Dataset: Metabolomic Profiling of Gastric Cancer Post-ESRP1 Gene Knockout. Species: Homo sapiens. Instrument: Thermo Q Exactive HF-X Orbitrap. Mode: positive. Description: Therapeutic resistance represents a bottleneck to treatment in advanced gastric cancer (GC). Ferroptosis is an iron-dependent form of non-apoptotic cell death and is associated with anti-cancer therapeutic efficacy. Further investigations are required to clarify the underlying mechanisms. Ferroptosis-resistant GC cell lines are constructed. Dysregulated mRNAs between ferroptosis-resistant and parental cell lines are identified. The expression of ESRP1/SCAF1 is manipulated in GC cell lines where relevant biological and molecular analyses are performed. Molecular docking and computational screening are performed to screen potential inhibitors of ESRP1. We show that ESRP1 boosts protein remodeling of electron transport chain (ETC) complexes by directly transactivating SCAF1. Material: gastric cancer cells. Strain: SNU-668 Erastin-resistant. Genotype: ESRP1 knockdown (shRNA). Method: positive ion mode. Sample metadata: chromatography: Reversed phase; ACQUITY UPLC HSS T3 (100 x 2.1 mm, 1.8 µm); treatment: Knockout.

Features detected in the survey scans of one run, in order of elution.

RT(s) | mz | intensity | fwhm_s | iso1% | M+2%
2 | 128.019 | 1.3e7 | 1 | - | -
2 | 73.532 | 3.7e6 | 2 | - | -
4 | 85.102 | 1.6e6 | 3 | - | -
4 | 123.040 | 3.4e6 | 12 | - | -
5 | 84.067 | 1.5e6 | 6 | - | -
6 | 94.045 | 7.7e6 | 10 | - | -
9 | 85.102 | 1.5e6 | 3 | - | -
10 | 82.014 | 3.0e6 | 3 | - | -
11 | 114.091 | 6.3e6 | 15 | - | -
11 | 84.096 | 1.2e6 | 3 | - | -
12 | 95.049 | 8.4e5 | 3 | - | -
13 | 110.009 | 8.4e6 | 5 | - | -
15 | 82.066 | 1.4e7 | 10 | - | -
15 | 94.045 | 6.8e6 | 2 | - | -
16 | 110.009 | 9.2e6 | 4 | - | -
16 | 102.092 | 6.8e6 | 3 | - | -
16 | 95.049 | 1.1e6 | 2 | - | -
16 | 102.128 | 1.6e6 | 14 | - | -
19 | 81.053 | 1.6e6 | 8 | - | -
19 | 95.049 | 1.0e6 | 3 | - | -
19 | 85.085 | 8.9e6 | 2 | - | -
19 | 85.102 | 1.5e6 | 8 | - | -
20 | 101.060 | 1.0e6 | 9 | - | -
20 | 74.061 | 2.7e6 | 21 | - | -
21 | 102.092 | 6.7e6 | 7 | - | -
21 | 84.096 | 1.2e6 | 11 | - | -
23 | 101.026 | 1.0e6 | 2 | - | -
23 | 86.993 | 1.3e7 | 2 | - | -
23 | 85.102 | 1.5e6 | 5 | - | -
23 | 371.100 | 8.1e5 | 12 | - | -
23 | 145.034 | 6.4e6 | 3 | 14 | 11
23 | 142.071 | 5.7e6 | 3 | 14 | 14
23 | 81.070 | 2.5e6 | 6 | - | -
23 | 91.045 | 2.1e6 | 3 | - | -
23 | 119.055 | 1.8e6 | 3 | - | -
23 | 117.991 | 1.5e6 | 3 | - | -
23 | 117.040 | 1.4e6 | 3 | - | -
23 | 141.051 | 1.4e6 | 3 | - | -
23 | 161.029 | 1.3e6 | 3 | - | -
23 | 175.045 | 1.3e6 | 2 | - | -
23 | 211.092 | 1.2e6 | 3 | - | -
23 | 187.081 | 1.1e6 | 3 | - | -
23 | 92.053 | 1.1e6 | 2 | - | -
23 | 132.998 | 1.1e6 | 2 | - | -
23 | 141.006 | 1.1e6 | 2 | - | -
23 | 160.037 | 1.0e6 | 2 | - | -
23 | 208.954 | 7.7e5 | 2 | - | -
24 | 129.020 | 1.4e7 | 2 | 8 | 3
24 | 82.014 | 1.3e7 | 2 | 14 | 13
24 | 171.066 | 1.1e7 | 3 | 13 | 8
24 | 129.040 | 1.0e7 | 2 | 4 | 12
24 | 123.040 | 9.4e6 | 3 | 5 | 15
24 | 73.532 | 9.3e6 | 3 | - | -
24 | 152.036 | 8.3e6 | 3 | 9 | 6
24 | 83.536 | 8.3e6 | 2 | - | -
24 | 83.038 | 7.1e6 | 2 | - | -
24 | 111.010 | 6.2e6 | 2 | - | -
24 | 146.030 | 6.1e6 | 2 | 12 | 17
24 | 241.999 | 5.9e6 | 2 | 26 | 25
24 | 148.051 | 4.9e6 | 2 | 12 | -
24 | 165.061 | 4.4e6 | 3 | 11 | 13
24 | 188.077 | 4.2e6 | 3 | - | -
24 | 103.561 | 3.7e6 | 3 | - | -
24 | 83.039 | 3.2e6 | 3 | - | -
24 | 123.014 | 3.1e6 | 3 | - | -
24 | 118.035 | 2.8e6 | 2 | - | -
24 | 163.045 | 2.6e6 | 3 | 14 | -
24 | 190.098 | 2.6e6 | 2 | 17 | -
24 | 71.030 | 2.4e6 | 3 | - | -
24 | 95.044 | 2.2e6 | 3 | - | -
24 | 91.543 | 2.2e6 | 3 | - | -
24 | 94.546 | 2.2e6 | 2 | - | -
24 | 200.973 | 2.1e6 | 2 | - | -
24 | 169.046 | 2.0e6 | 3 | - | -
24 | 207.107 | 1.9e6 | 3 | - | -
24 | 74.531 | 1.8e6 | 2 | - | -
24 | 168.050 | 1.7e6 | 2 | - | -
24 | 142.035 | 1.7e6 | 3 | - | -
24 | 115.012 | 1.6e6 | 2 | - | -
24 | 160.082 | 1.6e6 | 3 | - | -
24 | 74.033 | 1.5e6 | 2 | - | -
24 | 186.061 | 1.4e6 | 3 | - | -
24 | 265.015 | 1.4e6 | 2 | - | -
24 | 230.123 | 1.3e6 | 3 | - | -
24 | 77.009 | 1.3e6 | 2 | - | -
24 | 149.953 | 1.2e6 | 2 | - | -
24 | 156.014 | 1.1e6 | 2 | - | -
24 | 119.019 | 1.1e6 | 2 | - | -
24 | 124.041 | 1.0e6 | 3 | - | -
24 | 140.055 | 9.7e5 | 2 | - | -
24 | 231.970 | 9.7e5 | 2 | - | -
24 | 138.027 | 9.7e5 | 2 | - | -
24 | 205.092 | 9.6e5 | 3 | - | -
24 | 94.547 | 8.7e5 | 2 | - | -
24 | 157.058 | 8.2e5 | 2 | - | -
24 | 251.001 | 8.2e5 | 2 | - | -
24 | 159.050 | 8.0e5 | 2 | - | -
24 | 190.074 | 7.8e5 | 2 | - | -
24 | 74.034 | 7.7e5 | 3 | - | -
24 | 218.983 | 7.5e6 | 2 | 25 | 29
24 | 261.030 | 6.7e6 | 2 | 24 | 28
24 | 284.046 | 3.5e6 | 2 | 20 | 27
24 | 223.989 | 1.9e6 | 2 | - | -
24 | 303.077 | 1.8e6 | 2 | - | -
24 | 133.097 | 1.4e6 | 2 | - | -
24 | 286.958 | 1.2e6 | 1 | - | -
25 | 204.957 | 7.3e6 | 2 | - | -
25 | 215.087 | 4.4e6 | 2 | - | -
25 | 237.069 | 3.5e6 | 1 | - | -
25 | 340.931 | 2.8e6 | 2 | - | -
25 | 197.027 | 1.4e6 | 1 | - | -
25 | 136.073 | 1.0e6 | 2 | - | -
25 | 191.077 | 1.4e7 | 3 | 6 | -
25 | 169.095 | 1.1e7 | 3 | 6 | 8
25 | 239.161 | 6.7e6 | 11 | 13 | -
25 | 272.944 | 6.5e6 | 2 | 11 | -
25 | 301.140 | 5.2e6 | 7 | 19 | -
25 | 288.918 | 4.0e6 | 2 | - | -
25 | 327.051 | 2.8e6 | 2 | - | -
25 | 72.081 | 2.5e6 | 4 | - | -
25 | 309.203 | 2.2e6 | 2 | 17 | -
25 | 217.047 | 2.1e6 | 6 | - | -
25 | 430.913 | 1.9e6 | 1 | - | -
25 | 237.146 | 1.9e6 | 3 | - | -
25 | 185.115 | 1.8e6 | 3 | - | -
25 | 259.064 | 1.4e6 | 2 | - | -
25 | 304.260 | 1.4e6 | 11 | - | -
25 | 220.931 | 1.3e6 | 2 | - | -
25 | 300.892 | 1.3e6 | 1 | - | -
25 | 304.892 | 1.2e6 | 1 | - | -
26 | 158.964 | 1.3e7 | 2 | - | -
26 | 129.139 | 6.5e6 | 2 | - | -
26 | 112.112 | 3.9e6 | 2 | - | -
26 | 310.912 | 3.6e6 | 2 | - | -
26 | 378.900 | 3.6e6 | 2 | - | -
26 | 218.186 | 3.4e6 | 3 | 9 | -
26 | 300.904 | 3.1e6 | 1 | - | -
26 | 394.874 | 2.7e6 | 2 | - | -
26 | 338.860 | 2.6e6 | 1 | - | -
26 | 446.887 | 2.6e6 | 1 | - | -
26 | 83.047 | 2.4e6 | 5 | - | -
26 | 294.938 | 2.4e6 | 2 | - | -
26 | 362.926 | 2.2e6 | 2 | - | -
26 | 343.025 | 2.0e6 | 2 | - | -
26 | 322.886 | 2.0e6 | 1 | - | -
26 | 462.861 | 1.8e6 | 2 | - | -
26 | 298.187 | 1.8e6 | 2 | - | -
26 | 278.910 | 1.5e6 | 1 | - | -
26 | 161.128 | 1.5e6 | 3 | - | -
26 | 335.011 | 1.5e6 | 2 | - | -
26 | 255.135 | 1.4e6 | 7 | - | -
26 | 514.874 | 1.3e6 | 1 | - | -
26 | 294.884 | 1.2e6 | 1 | - | -
26 | 311.035 | 1.2e6 | 1 | - | -
26 | 256.928 | 1.1e6 | 1 | - | -
26 | 275.038 | 1.1e6 | 2 | - | -
26 | 368.891 | 1.1e6 | 1 | - | -
26 | 184.969 | 1.0e6 | 2 | - | -
26 | 179.991 | 9.1e5 | 1 | - | -
26 | 348.990 | 8.9e5 | 2 | - | -
26 | 258.899 | 1.0e7 | 2 | - | -
26 | 174.938 | 8.2e6 | 2 | - | -
26 | 248.891 | 6.5e6 | 1 | - | -
26 | 316.878 | 5.5e6 | 2 | - | -
26 | 264.865 | 4.2e6 | 1 | - | -
26 | 332.852 | 3.7e6 | 1 | - | -
26 | 80.948 | 3.7e6 | 1 | - | -
26 | 232.917 | 3.6e6 | 1 | - | -
26 | 274.873 | 2.7e6 | 2 | - | -
26 | 326.886 | 2.7e6 | 2 | - | -
26 | 384.865 | 2.4e6 | 1 | - | -
26 | 400.840 | 2.1e6 | 1 | - | -
26 | 270.873 | 2.0e6 | 1 | - | -
26 | 223.024 | 1.9e6 | 2 | - | -
26 | 254.899 | 1.7e6 | 1 | - | -
26 | 452.853 | 1.6e6 | 1 | - | -
26 | 186.912 | 1.5e6 | 2 | - | -
26 | 284.888 | 1.5e6 | 1 | - | -
26 | 468.827 | 1.4e6 | 1 | - | -
26 | 354.834 | 1.3e6 | 1 | - | -
26 | 390.832 | 1.3e6 | 1 | - | -
26 | 348.826 | 1.3e6 | 1 | - | -
26 | 368.850 | 1.3e6 | 1 | - | -
26 | 278.922 | 1.2e6 | 1 | - | -
26 | 458.818 | 1.2e6 | 1 | - | -
26 | 167.104 | 1.1e6 | 8 | - | -
26 | 322.844 | 1.0e6 | 1 | - | -
26 | 406.805 | 1.0e6 | 1 | - | -
26 | 294.896 | 8.8e5 | 1 | - | -
26 | 416.813 | 8.4e5 | 1 | - | -
26 | 106.951 | 9.1e6 | 3 | - | -
26 | 207.051 | 7.0e6 | 3 | - | -
26 | 190.912 | 5.6e6 | 2 | - | -
26 | 300.862 | 2.3e6 | 2 | - | -
26 | 317.114 | 2.3e6 | 9 | 20 | -
26 | 368.870 | 1.5e6 | 2 | - | -
26 | 436.858 | 1.4e6 | 1 | - | -
26 | 260.897 | 1.4e6 | 2 | - | -
26 | 328.831 | 1.3e6 | 2 | - | -
26 | 202.886 | 1.3e6 | 1 | - | -
26 | 316.836 | 1.2e6 | 4 | - | -
26 | 442.824 | 1.1e6 | 1 | - | -
26 | 458.798 | 1.0e6 | 1 | - | -
26 | 338.818 | 9.2e5 | 1 | - | -
26 | 374.836 | 9.0e5 | 1 | - | -
26 | 290.876 | 8.8e5 | 2 | - | -
26 | 284.910 | 7.8e5 | 1 | - | -
26 | 219.083 | 1.4e7 | 1 | - | -
26 | 232.896 | 1.2e7 | 2 | - | -
26 | 235.057 | 8.2e6 | 2 | - | -
26 | 248.870 | 8.0e6 | 2 | - | -
26 | 216.923 | 6.3e6 | 2 | - | -
26 | 264.844 | 4.7e6 | 1 | - | -
26 | 234.894 | 4.3e6 | 2 | - | -
26 | 200.041 | 4.2e6 | 2 | - | -
26 | 198.876 | 3.4e6 | 3 | - | -
26 | 250.868 | 3.4e6 | 2 | - | -
26 | 216.014 | 3.4e6 | 2 | - | -
26 | 306.849 | 2.8e6 | 2 | - | -
26 | 124.923 | 2.6e6 | 3 | - | -
26 | 322.823 | 2.5e6 | 2 | - | -
26 | 182.902 | 2.4e6 | 3 | - | -
26 | 266.842 | 2.4e6 | 1 | - | -
26 | 79.990 | 2.1e6 | 4 | - | -
26 | 218.920 | 2.1e6 | 2 | - | -
26 | 120.003 | 2.0e6 | 2 | - | -
26 | 300.883 | 1.6e6 | 2 | - | -
26 | 222.888 | 1.5e6 | 3 | - | -
26 | 240.859 | 1.4e6 | 3 | - | -
26 | 316.857 | 1.4e6 | 2 | - | -
26 | 390.810 | 1.3e6 | 2 | - | -
26 | 384.844 | 1.3e6 | 1 | - | -
26 | 452.832 | 1.3e6 | 2 | - | -
26 | 260.844 | 1.3e6 | 2 | - | -
26 | 442.803 | 1.2e6 | 2 | - | -
26 | 338.797 | 1.2e6 | 1 | - | -
26 | 251.030 | 1.1e6 | 2 | - | -
26 | 324.820 | 1.0e6 | 1 | - | -
26 | 308.847 | 1.0e6 | 1 | - | -
26 | 192.910 | 1.0e6 | 2 | - | -
26 | 206.886 | 9.7e5 | 2 | - | -
26 | 183.110 | 9.5e5 | 2 | - | -
26 | 364.012 | 9.3e5 | 1 | - | -
26 | 374.795 | 9.2e5 | 8 | - | -
26 | 426.829 | 8.4e5 | 1 | - | -
26 | 231.988 | 8.4e5 | 2 | - | -
26 | 108.949 | 8.2e5 | 2 | - | -
27 | 213.075 | 8.6e6 | 2 | - | -
27 | 274.042 | 7.2e6 | 2 | - | -
27 | 168.964 | 6.6e6 | 2 | - | -
27 | 296.024 | 6.0e6 | 2 | - | -
27 | 212.852 | 5.5e6 | 3 | - | -
27 | 178.059 | 4.5e6 | 3 | - | -
27 | 189.160 | 4.4e6 | 2 | - | -
27 | 311.998 | 4.2e6 | 2 | - | -
27 | 238.862 | 3.4e6 | 2 | - | -
27 | 348.079 | 3.2e6 | 1 | - | -
27 | 222.868 | 2.9e6 | 2 | - | -
27 | 238.842 | 2.7e6 | 2 | - | -
27 | 254.836 | 2.5e6 | 2 | - | -
27 | 254.815 | 2.4e6 | 2 | - | -
27 | 224.865 | 2.3e6 | 2 | - | -
27 | 240.839 | 2.3e6 | 2 | - | -
27 | 185.069 | 2.0e6 | 5 | - | -
27 | 290.016 | 1.9e6 | 2 | - | -
27 | 312.794 | 1.6e6 | 2 | - | -
27 | 181.962 | 1.6e6 | 2 | - | -
27 | 256.833 | 1.5e6 | 2 | - | -
27 | 135.977 | 1.2e6 | 2 | - | -
27 | 290.855 | 1.2e6 | 1 | - | -
27 | 270.810 | 1.2e6 | 2 | - | -
27 | 214.850 | 1.1e6 | 3 | - | -
27 | 206.894 | 1.1e6 | 2 | - | -
27 | 148.935 | 1.0e6 | 2 | - | -
27 | 207.972 | 1.0e6 | 2 | - | -
27 | 284.868 | 8.0e5 | 1 | - | -
27 | 80.948 | 1.2e7 | 2 | - | -
27 | 171.149 | 1.0e7 | 2 | - | -
27 | 98.919 | 7.5e6 | 3 | - | -
27 | 245.233 | 7.3e6 | 2 | 11 | -
27 | 192.998 | 6.4e6 | 3 | - | -
27 | 150.014 | 4.9e6 | 2 | - | -
27 | 82.945 | 4.5e6 | 3 | - | -
27 | 165.988 | 4.5e6 | 3 | - | -
27 | 100.076 | 3.8e6 | 2 | - | -
27 | 219.026 | 3.7e6 | 5 | - | -
27 | 221.018 | 2.7e6 | 3 | - | -
27 | 208.972 | 2.6e6 | 2 | - | -
27 | 303.966 | 2.5e6 | 2 | - | -
27 | 259.985 | 2.4e6 | 2 | - | -
27 | 116.891 | 2.2e6 | 2 | - | -
27 | 184.938 | 2.2e6 | 3 | - | -
27 | 134.019 | 2.1e6 | 2 | - | -
27 | 296.821 | 2.0e6 | 2 | - | -
27 | 210.158 | 1.9e6 | 2 | - | -
27 | 223.946 | 1.7e6 | 4 | - | -
27 | 287.992 | 1.5e6 | 3 | - | -
27 | 314.792 | 1.5e6 | 8 | - | -
27 | 170.854 | 1.4e6 | 3 | - | -
27 | 149.993 | 1.3e6 | 2 | - | -
27 | 239.920 | 1.2e6 | 3 | - | -
27 | 172.851 | 1.2e6 | 7 | - | -
27 | 298.818 | 1.1e6 | 7 | - | -
27 | 200.911 | 1.1e6 | 3 | - | -
27 | 330.766 | 9.8e5 | 2 | - | -
28 | 301.969 | 6.2e6 | 2 | - | -
28 | 264.013 | 6.1e6 | 3 | - | -
28 | 146.982 | 5.0e6 | 3 | - | -
28 | 285.995 | 4.4e6 | 2 | - | -
28 | 207.014 | 4.3e6 | 3 | - | -
28 | 194.033 | 3.9e6 | 3 | - | -
28 | 191.040 | 3.8e6 | 3 | - | -
28 | 358.184 | 3.1e6 | 2 | - | -
28 | 281.984 | 2.5e6 | 2 | - | -
28 | 317.943 | 2.5e6 | 2 | - | -
28 | 178.008 | 2.3e6 | 3 | - | -
28 | 266.010 | 1.8e6 | 3 | - | -
28 | 193.982 | 1.8e6 | 4 | - | -
28 | 128.032 | 1.7e6 | 6 | - | -
28 | 222.988 | 1.4e6 | 3 | - | -
28 | 421.928 | 1.3e6 | 2 | - | -
28 | 359.928 | 1.3e6 | 2 | - | -
28 | 254.019 | 1.1e6 | 4 | - | -
28 | 260.027 | 9.7e5 | 8 | - | -
28 | 215.964 | 9.2e5 | 2 | - | -
28 | 274.839 | 9.1e5 | 8 | - | -
28 | 443.910 | 8.1e5 | 3 | - | -
28 | 290.813 | 8.1e5 | 3 | - | -
28 | 419.883 | 8.0e5 | 2 | - | -
28 | 155.043 | 1.2e7 | 9 | 6 | -
28 | 169.058 | 1.0e7 | 3 | - | -
28 | 185.032 | 9.6e6 | 3 | 7 | -
28 | 203.052 | 8.7e6 | 5 | - | -
28 | 110.072 | 7.6e6 | 7 | - | -
28 | 171.016 | 7.2e6 | 8 | - | -
28 | 243.183 | 6.8e6 | 2 | - | -
28 | 76.040 | 4.7e6 | 9 | - | -
28 | 363.969 | 3.9e6 | 3 | - | -
28 | 367.139 | 3.6e6 | 2 | - | -
28 | 164.029 | 3.3e6 | 3 | - | -
28 | 180.003 | 2.6e6 | 3 | - | -
28 | 105.104 | 2.2e6 | 4 | - | -
28 | 158.092 | 2.2e6 | 4 | - | -
28 | 238.045 | 1.6e6 | 4 | - | -
28 | 123.594 | 1.5e6 | 4 | - | -
28 | 379.943 | 1.4e6 | 3 | - | -
28 | 389.120 | 1.4e6 | 2 | - | -
28 | 163.071 | 1.4e6 | 3 | - | -
28 | 312.957 | 1.1e6 | 3 | - | -
28 | 354.024 | 1.1e6 | 2 | - | -
28 | 190.082 | 1.1e6 | 2 | - | -
28 | 336.839 | 1.0e6 | 3 | - | -
28 | 212.064 | 7.9e5 | 3 | - | -
28 | 276.001 | 7.9e5 | 4 | - | -
29 | 142.047 | 6.2e6 | 3 | - | -
29 | 192.024 | 5.5e6 | 2 | - | -
29 | 149.064 | 5.4e6 | 2 | - | -
29 | 186.016 | 5.4e6 | 2 | - | -
29 | 74.061 | 5.1e6 | 2 | - | -
29 | 341.987 | 4.7e6 | 3 | - | -
29 | 207.998 | 4.6e6 | 3 | - | -
29 | 221.186 | 3.6e6 | 2 | - | -
29 | 229.980 | 2.2e6 | 2 | - | -
29 | 327.956 | 1.8e6 | 2 | - | -
29 | 245.954 | 1.5e6 | 2 | - | -
29 | 204.098 | 1.5e6 | 4 | - | -
29 | 311.982 | 1.4e6 | 1 | - | -
29 | 461.946 | 1.2e6 | 2 | - | -
29 | 365.912 | 1.2e6 | 2 | - | -
29 | 333.964 | 1.2e6 | 2 | - | -
29 | 357.961 | 1.2e6 | 2 | - | -
29 | 338.050 | 1.1e6 | 4 | - | -
29 | 158.021 | 1.0e6 | 2 | - | -
29 | 445.972 | 9.4e5 | 2 | - | -
29 | 261.119 | 9.4e5 | 2 | - | -
29 | 248.087 | 9.0e5 | 3 | - | -
29 | 87.056 | 8.9e5 | 2 | - | -
29 | 112.037 | 8.1e5 | 6 | - | -
29 | 399.144 | 1.4e7 | 2 | 15 | -
29 | 365.105 | 8.7e6 | 2 | 10 | -
29 | 381.079 | 7.0e6 | 2 | - | -
29 | 189.134 | 6.3e6 | 2 | - | -
29 | 220.067 | 4.9e6 | 2 | - | -
29 | 236.040 | 4.6e6 | 2 | - | -
29 | 113.071 | 3.9e6 | 2 | - | -
29 | 233.063 | 2.8e6 | 3 | - | -
29 | 249.037 | 2.5e6 | 3 | - | -
29 | 250.093 | 2.3e6 | 3 | - | -
29 | 346.040 | 2.2e6 | 2 | - | -
29 | 298.096 | 2.0e6 | 2 | - | -
29 | 349.938 | 1.8e6 | 2 | - | -
29 | 350.985 | 1.7e6 | 11 | - | -
29 | 219.047 | 1.5e6 | 2 | - | -
29 | 205.068 | 1.5e6 | 3 | - | -
29 | 262.103 | 1.4e6 | 4 | - | -
29 | 290.145 | 1.4e6 | 3 | - | -
29 | 200.076 | 1.2e6 | 3 | - | -
29 | 291.129 | 1.2e6 | 3 | - | -
29 | 234.108 | 1.1e6 | 2 | - | -
29 | 414.813 | 1.1e6 | 2 | - | -
